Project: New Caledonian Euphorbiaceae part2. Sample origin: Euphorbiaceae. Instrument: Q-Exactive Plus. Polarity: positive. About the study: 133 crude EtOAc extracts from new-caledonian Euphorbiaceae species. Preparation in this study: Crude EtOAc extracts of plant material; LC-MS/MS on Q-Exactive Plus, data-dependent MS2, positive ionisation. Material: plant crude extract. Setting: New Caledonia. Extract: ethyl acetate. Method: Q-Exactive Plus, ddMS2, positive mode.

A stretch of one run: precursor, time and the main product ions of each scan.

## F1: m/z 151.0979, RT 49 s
<peaks>
151.0976|100%
111.0794|83%
110.0716|46%
124.0870|16%
69.0453|14%
109.0764|14%
68.0501|11%
134.0713|10%
67.0297|9%
83.0608|8%
110.0834|7%
84.0561|7%
82.0656|4%
68.0331|4%
93.0450|4%
95.0607|4%
123.0915|3%
107.0607|3%
97.0765|3%
135.0916|3%
122.0715|3%
56.0502|3%
</peaks>

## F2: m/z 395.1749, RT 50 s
<peaks>
98.0969|100%
311.1163|47%
134.9564|15%
79.0218|13%
178.9461|10%
182.1534|9%
349.1829|8%
287.1260|8%
147.1164|8%
89.0048|7%
132.9638|6%
</peaks>

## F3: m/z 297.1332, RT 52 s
<peaks>
205.0859|100%
163.0388|96%
161.0597|68%
149.0962|51%
233.1172|40%
221.1170|37%
109.0651|36%
177.0908|34%
161.0958|32%
187.1114|31%
147.0804|29%
279.1226|29%
159.1168|26%
195.1017|26%
135.0804|25%
215.1065|25%
179.0699|23%
175.1115|22%
121.0650|21%
159.0802|21%
133.1014|20%
297.1346|20%
203.1068|19%
261.1113|18%
205.1219|18%
105.0701|17%
163.0749|17%
192.9620|17%
121.1012|17%
173.0958|16%
219.1012|16%
251.1277|16%
175.0755|15%
107.0858|14%
85.0289|14%
165.0545|14%
</peaks>

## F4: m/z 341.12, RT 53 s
<peaks>
205.0470|100%
341.1204|57%
266.0760|40%
150.9511|15%
224.8968|12%
226.8931|12%
134.9562|10%
208.8832|8%
61.0112|7%
178.9462|7%
196.9568|7%
249.0733|5%
268.8867|5%
</peaks>

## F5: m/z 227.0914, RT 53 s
<peaks>
167.0702|100%
177.0544|22%
167.0039|15%
149.0596|14%
121.0650|11%
137.0597|7%
168.0736|7%
131.0489|6%
61.0112|6%
150.9509|5%
165.0064|4%
159.0070|4%
166.0080|4%
159.0438|4%
142.9502|4%
93.0703|4%
139.0090|4%
107.0493|4%
103.0543|3%
</peaks>

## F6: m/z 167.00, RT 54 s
<peaks>
157.0109|100%
134.9197|58%
142.9669|50%
120.0809|36%
79.0217|31%
61.0113|27%
139.0003|21%
141.0160|16%
78.0139|14%
152.9304|13%
143.9669|12%
116.9093|11%
90.9482|10%
150.9510|10%
88.9530|8%
114.9866|8%
72.9377|7%
62.0192|6%
71.9299|6%
62.9905|6%
115.9841|6%
115.9642|6%
124.9907|5%
121.0843|4%
102.9481|4%
149.0235|4%
89.9404|4%
123.0060|4%
123.0442|4%
134.9561|3%
97.0079|3%
125.0820|3%
132.9249|3%
</peaks>

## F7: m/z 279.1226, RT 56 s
<peaks>
123.0442|100%
215.1067|78%
187.1116|75%
261.1122|73%
159.1169|53%
279.1223|48%
97.0652|45%
149.0233|43%
137.0598|41%
109.0652|40%
143.0855|39%
157.0649|37%
197.0962|33%
233.1171|32%
173.0960|32%
131.0856|30%
147.0806|30%
69.0705|29%
159.0805|26%
61.0115|25%
143.0704|24%
243.1015|23%
171.1165|23%
125.0599|22%
169.1011|22%
173.0596|21%
201.0546|21%
199.1120|20%
121.0651|20%
217.1230|20%
145.0650|19%
145.1012|18%
95.0495|17%
129.0698|17%
81.0704|16%
201.0910|15%
</peaks>

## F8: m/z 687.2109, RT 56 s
<peaks>
355.0994|100%
192.0396|24%
193.0471|17%
185.0424|9%
324.0809|5%
356.1059|3%
</peaks>

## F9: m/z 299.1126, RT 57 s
<peaks>
205.0857|100%
191.0702|98%
135.0804|89%
159.0803|85%
163.0752|82%
187.0752|75%
233.0806|47%
177.0908|30%
215.0701|30%
147.0803|29%
175.0753|29%
119.0857|23%
203.0704|22%
131.0855|21%
161.0959|20%
165.0908|19%
299.1124|18%
181.0854|17%
193.0861|16%
189.0910|16%
149.0960|14%
204.0777|13%
217.0854|11%
179.0703|9%
95.0496|9%
107.0859|9%
123.0443|9%
143.0852|7%
161.0595|7%
171.0804|7%
145.0647|7%
141.0546|7%
251.0920|7%
199.0751|6%
145.1013|6%
133.1011|6%
</peaks>

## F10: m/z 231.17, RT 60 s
<peaks>
114.0915|100%
131.1179|20%
213.1596|12%
85.9801|11%
214.1438|6%
55.0549|5%
101.0600|5%
115.0949|4%
</peaks>

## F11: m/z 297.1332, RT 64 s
<peaks>
149.0961|100%
215.1067|70%
187.1119|66%
159.1168|45%
233.1171|40%
261.1113|35%
297.1331|34%
145.1013|32%
236.9839|30%
159.0803|29%
131.0854|26%
65.0057|25%
177.0906|25%
205.1228|25%
105.0702|22%
121.1014|22%
173.0959|21%
279.1222|21%
192.9621|20%
121.0648|20%
95.0496|19%
169.1012|19%
243.1016|18%
161.0961|16%
137.0597|16%
93.0702|16%
197.0961|16%
133.1010|15%
143.0854|15%
119.0858|15%
109.0651|15%
107.0857|15%
85.0289|15%
191.0698|14%
147.0801|13%
175.1107|12%
</peaks>

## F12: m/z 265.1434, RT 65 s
<peaks>
157.1012|100%
143.0855|87%
185.1324|73%
173.1324|70%
201.1274|59%
161.0961|49%
95.0859|46%
161.1324|36%
119.0857|35%
107.0858|29%
159.1169|28%
145.1012|28%
247.1326|27%
105.0702|26%
219.1378|23%
170.1091|23%
133.1012|19%
183.1170|18%
151.0753|17%
131.0856|16%
129.0701|16%
229.1224|16%
113.0599|16%
265.1435|15%
189.1273|15%
97.0652|15%
121.1013|14%
135.0806|14%
205.1223|12%
175.1483|12%
69.0705|11%
159.0805|11%
123.0807|11%
163.0754|11%
121.0651|11%
93.0703|11%
</peaks>

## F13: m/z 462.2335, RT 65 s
<peaks>
173.1324|100%
201.1273|60%
183.1167|35%
189.0910|34%
229.1222|33%
105.0702|31%
143.0854|30%
185.1323|29%
157.1012|23%
247.1328|18%
161.0961|14%
145.1012|13%
173.0966|12%
219.1380|12%
211.1116|10%
187.0751|9%
135.0805|8%
119.0860|8%
174.1359|7%
159.1168|6%
131.0854|6%
265.1433|6%
121.0650|6%
171.1167|6%
202.1312|5%
107.0858|5%
85.0287|5%
217.1218|4%
163.0751|4%
113.0599|4%
203.1424|4%
205.0857|4%
133.1012|4%
170.1092|4%
95.0494|4%
189.1278|4%
</peaks>

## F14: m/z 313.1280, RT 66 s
<peaks>
165.0910|100%
203.1065|50%
161.0960|42%
231.1012|38%
210.0886|29%
137.0598|29%
185.0959|28%
249.1117|26%
175.1114|24%
211.0964|24%
191.0701|23%
213.0912|22%
149.0958|21%
187.1115|19%
163.0756|18%
277.1068|18%
167.1068|17%
135.0805|17%
157.1013|16%
159.1167|15%
147.0806|15%
209.0814|15%
228.0992|14%
133.1017|14%
121.0650|14%
151.0388|13%
95.0495|13%
189.0910|12%
105.0698|12%
125.0597|11%
159.0801|11%
164.0829|11%
259.0962|11%
107.0856|11%
295.1178|11%
145.0647|10%
</peaks>

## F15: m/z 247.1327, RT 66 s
<peaks>
201.1275|100%
173.1326|86%
247.1327|73%
161.0961|56%
143.0855|48%
183.1168|37%
119.0858|35%
229.1223|34%
145.1013|32%
159.1169|31%
159.0806|31%
131.0856|30%
163.0753|29%
107.0858|27%
105.0703|26%
157.1012|26%
187.0753|25%
187.1115|18%
69.0705|16%
147.0806|16%
211.1117|15%
219.1379|15%
133.1012|15%
95.0496|14%
135.0806|14%
186.9280|14%
173.0961|14%
93.0704|13%
151.0754|13%
175.1119|13%
185.1324|12%
205.0862|12%
203.1429|11%
170.1095|10%
117.0704|10%
95.0858|9%
</peaks>

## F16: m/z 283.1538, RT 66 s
<peaks>
163.0755|100%
205.1224|92%
175.1118|58%
187.1119|50%
177.1275|29%
247.1327|28%
173.1327|21%
161.0961|21%
201.1277|20%
159.1170|18%
151.0752|17%
229.1227|16%
95.0861|14%
145.1013|14%
159.0808|13%
147.0806|11%
143.0857|11%
89.0603|11%
185.1318|10%
135.0805|10%
219.1377|9%
131.0854|9%
173.0961|9%
157.1013|8%
119.0858|8%
183.1167|8%
145.0649|7%
149.0959|7%
163.1118|7%
55.0185|7%
265.1438|6%
121.0649|6%
137.0597|6%
206.1261|6%
203.1066|6%
105.0700|6%
</peaks>

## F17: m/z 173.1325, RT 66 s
<peaks>
173.1326|100%
145.1013|21%
131.0857|19%
158.1090|16%
119.0858|6%
144.0938|3%
105.0703|3%
143.0856|3%
171.1167|3%
117.0699|2%
67.0549|1%
129.0702|1%
130.0777|1%
91.0547|1%
145.0646|1%
</peaks>

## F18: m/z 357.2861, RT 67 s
<peaks>
227.1754|100%
114.0916|96%
244.2020|57%
357.2860|50%
131.1180|34%
340.2591|32%
209.1649|24%
96.0812|16%
339.2753|12%
322.2490|11%
226.1913|10%
113.1076|5%
228.1792|5%
</peaks>

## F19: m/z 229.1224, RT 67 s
<peaks>
183.1169|100%
143.0856|81%
145.1012|40%
157.1012|31%
211.1117|30%
173.0962|29%
229.1225|29%
187.0754|18%
201.1273|18%
155.0854|18%
173.1326|17%
170.1089|17%
128.0624|14%
185.1325|13%
168.0932|13%
131.0856|12%
142.0780|9%
184.1200|9%
117.0698|9%
156.0935|9%
159.0805|7%
105.0701|7%
171.0807|7%
59.0500|7%
129.0700|6%
196.0879|5%
159.1168|4%
144.0894|4%
141.0695|4%
169.0650|4%
158.1086|4%
169.1008|4%
145.0646|4%
</peaks>

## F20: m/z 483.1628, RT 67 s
<peaks>
63.9520|100%
339.1112|25%
63.9485|14%
321.0978|9%
321.1333|8%
398.7033|6%
68.9384|6%
87.9619|5%
</peaks>

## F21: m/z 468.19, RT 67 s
<peaks>
468.1923|100%
449.1781|9%
450.1821|6%
203.0526|3%
201.0368|3%
185.0422|2%
287.1251|2%
305.1351|2%
173.1327|2%
175.0185|1%
</peaks>

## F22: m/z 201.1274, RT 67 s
<peaks>
173.1325|100%
201.1273|51%
131.0855|45%
145.1013|39%
158.1089|38%
143.0856|31%
183.1167|31%
63.9584|22%
159.1170|18%
173.0962|17%
168.0934|16%
159.0806|15%
119.0856|14%
155.0856|13%
155.9746|12%
171.1165|12%
172.0882|9%
186.1046|9%
177.9566|9%
174.1360|8%
105.0703|8%
157.1007|7%
170.1095|6%
67.0548|6%
144.0936|6%
117.0701|3%
145.0650|3%
</peaks>

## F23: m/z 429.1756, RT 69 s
<peaks>
133.0649|100%
187.0753|60%
69.0704|51%
109.0650|50%
191.0702|49%
267.0854|49%
149.0961|47%
97.0651|42%
111.0443|35%
207.1007|34%
179.0701|30%
121.0651|29%
193.0860|27%
161.0599|26%
97.0288|25%
149.0596|24%
175.0750|23%
123.0441|22%
163.0752|21%
139.0387|21%
125.0599|20%
221.0809|20%
95.0497|20%
135.0806|19%
219.0654|19%
159.0804|18%
147.0804|18%
165.0914|18%
297.1120|17%
192.0393|17%
269.1175|17%
235.0603|16%
125.0235|15%
255.1011|15%
269.0994|15%
105.0702|15%
</peaks>

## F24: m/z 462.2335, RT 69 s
<peaks>
201.1274|100%
173.1327|87%
189.0912|67%
229.1224|51%
143.0855|50%
173.0963|37%
247.1320|31%
183.1169|27%
185.1326|26%
145.1012|25%
219.1381|25%
157.1012|23%
159.1169|20%
161.0961|19%
187.0766|16%
105.0701|14%
211.1114|13%
135.0805|13%
155.0702|12%
85.0286|12%
189.1271|11%
144.0884|10%
217.1230|10%
171.0804|10%
119.0855|5%
95.0494|5%
107.0856|5%
202.1310|5%
203.1425|5%
131.0860|5%
190.0947|5%
171.1169|5%
187.1117|5%
109.0650|5%
123.0807|5%
93.0702|4%
</peaks>

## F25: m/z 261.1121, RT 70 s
<peaks>
201.0546|100%
109.0651|79%
215.1066|55%
197.0956|54%
157.0649|54%
159.1166|52%
261.1081|46%
187.1116|45%
69.0705|43%
143.0856|35%
169.1012|33%
243.1015|33%
95.0494|32%
121.0651|29%
97.0652|28%
199.1117|25%
147.0808|24%
129.0701|23%
131.0855|22%
147.0436|22%
141.0700|21%
93.0703|19%
119.0858|17%
145.0647|16%
145.1009|16%
67.0548|16%
171.1166|12%
156.0935|12%
183.0811|12%
169.0644|11%
173.0958|11%
171.0804|11%
81.0704|11%
175.0758|11%
149.0597|11%
205.1224|10%
</peaks>

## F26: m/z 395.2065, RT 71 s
<peaks>
233.1536|100%
85.0289|86%
215.1429|55%
173.0959|48%
97.0287|33%
127.0392|32%
69.0342|28%
145.1013|19%
187.1479|19%
395.2065|18%
87.0448|14%
131.0854|13%
105.0703|12%
145.0492|12%
109.0288|12%
61.0292|12%
173.1326|11%
135.0805|11%
91.0393|10%
81.0703|10%
73.0289|9%
234.1579|9%
107.0860|9%
147.1169|8%
123.0805|8%
205.1586|8%
159.1168|8%
99.0446|8%
119.0857|7%
147.0806|7%
81.0341|7%
157.1012|7%
203.1430|4%
187.1118|4%
197.1317|4%
133.1008|4%
</peaks>

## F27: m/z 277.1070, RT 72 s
<peaks>
159.0804|100%
187.1116|84%
203.1066|51%
145.0648|49%
147.0804|49%
175.1116|49%
131.0856|41%
137.0598|41%
215.1066|38%
159.1167|38%
157.1011|37%
185.0960|34%
125.0599|27%
231.1009|27%
172.0883|24%
119.0857|23%
69.0704|23%
97.0652|23%
213.0912|22%
153.0547|22%
117.0700|22%
158.0725|21%
105.0703|21%
145.1012|21%
277.1069|18%
147.1165|18%
107.0495|18%
169.1012|17%
174.0676|17%
175.0754|16%
129.0700|15%
187.0762|14%
173.0598|14%
144.0933|12%
146.0728|12%
79.0547|12%
</peaks>

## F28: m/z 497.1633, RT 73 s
<peaks>
497.1625|100%
479.1520|46%
480.1536|6%
435.1628|5%
335.1100|3%
185.0421|2%
271.0941|1%
</peaks>

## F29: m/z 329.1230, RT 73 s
<peaks>
123.0442|100%
187.0598|60%
169.0496|35%
215.0700|33%
135.0807|31%
141.0546|28%
99.0444|27%
187.0754|26%
191.0700|25%
95.0495|24%
113.0237|23%
111.0443|22%
163.0756|22%
127.0391|20%
329.1227|17%
233.0808|15%
121.0650|15%
173.0595|14%
149.0598|14%
275.0912|13%
64.9409|13%
89.0601|13%
209.0805|12%
247.0963|12%
177.0543|12%
107.0857|12%
145.0647|11%
67.0547|11%
113.0599|11%
205.0865|11%
159.0803|10%
243.0648|10%
301.1335|9%
137.0234|6%
219.1016|6%
133.0861|5%
</peaks>

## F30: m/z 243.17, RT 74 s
<peaks>
114.0916|100%
85.0653|36%
113.0600|26%
131.1179|14%
115.0949|3%
208.1332|3%
</peaks>

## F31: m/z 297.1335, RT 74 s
<peaks>
297.1339|100%
219.1014|61%
217.1226|56%
139.0754|45%
149.0958|41%
181.1220|37%
215.1066|36%
233.1168|36%
175.1112|35%
123.0807|34%
191.1068|32%
153.0178|29%
205.1227|28%
193.1224|28%
157.1010|27%
179.1066|25%
173.0957|24%
201.0912|20%
243.1011|20%
135.0804|20%
187.1117|19%
177.0905|18%
145.1012|17%
133.0646|17%
151.0752|17%
171.1170|17%
147.0805|16%
137.0958|16%
159.0803|16%
105.0701|16%
203.1064|15%
279.1228|15%
165.0910|15%
161.0957|15%
135.0443|14%
261.1113|13%
</peaks>

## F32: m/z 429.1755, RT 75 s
<peaks>
133.0648|100%
97.0652|87%
179.0700|69%
69.0705|67%
187.0755|61%
249.1484|54%
109.0653|44%
207.1004|36%
145.1009|31%
231.1375|30%
125.0598|29%
161.0599|28%
149.0964|28%
191.0707|26%
221.0811|25%
97.0289|24%
95.0496|23%
123.0443|23%
193.0861|22%
137.0598|22%
149.0600|21%
143.0702|21%
85.0289|20%
121.0651|18%
241.1222|18%
111.0444|18%
267.1594|17%
189.0549|16%
161.0962|11%
185.1319|10%
65.9051|10%
189.0907|10%
205.1225|10%
135.0802|10%
147.0805|10%
175.0758|9%
</peaks>

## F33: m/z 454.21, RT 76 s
<peaks>
454.2126|100%
435.1988|8%
273.1458|4%
436.2026|4%
203.0530|3%
291.1562|2%
274.1488|1%
</peaks>

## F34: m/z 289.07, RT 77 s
<peaks>
123.0443|100%
163.0390|39%
139.0390|32%
245.0444|8%
205.0496|7%
187.0388|5%
151.0391|5%
135.0441|4%
145.0284|4%
</peaks>

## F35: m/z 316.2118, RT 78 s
<peaks>
216.1232|100%
176.0919|25%
159.0653|24%
316.2118|19%
85.0653|8%
123.1171|7%
115.0392|7%
102.0918|6%
84.0813|6%
217.1267|5%
57.0707|4%
165.0542|4%
144.0654|3%
</peaks>

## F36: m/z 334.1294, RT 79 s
<peaks>
275.1103|100%
63.9801|53%
139.0390|44%
276.1139|25%
63.9837|19%
315.0444|18%
316.0480|8%
123.0449|6%
183.0230|6%
70.0998|4%
225.0916|4%
145.1573|4%
213.0337|4%
218.0851|4%
</peaks>

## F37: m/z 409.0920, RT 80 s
<peaks>
163.0390|100%
259.0602|70%
247.0602|32%
241.0496|27%
257.0443|26%
139.0391|14%
231.0653|9%
213.0544|9%
217.0493|7%
409.0921|5%
189.0548|4%
243.0658|4%
260.0647|4%
185.0601|4%
123.0440|4%
164.0423|4%
161.0598|3%
283.0602|3%
151.0391|3%
203.0702|3%
</peaks>

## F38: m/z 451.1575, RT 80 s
<peaks>
451.1522|100%
377.1208|17%
433.1404|3%
378.1194|1%
112.0689|1%
374.1637|1%
313.1360|1%
417.4922|1%
243.2462|1%
</peaks>

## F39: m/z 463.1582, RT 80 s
<peaks>
205.0471|100%
266.0759|17%
463.1571|12%
283.9802|7%
206.0506|5%
</peaks>

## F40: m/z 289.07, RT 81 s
<peaks>
123.0442|100%
163.0389|37%
139.0390|24%
245.0447|9%
102.0917|7%
205.0496|7%
151.0390|5%
187.0388|5%
124.0474|4%
145.0283|3%
</peaks>
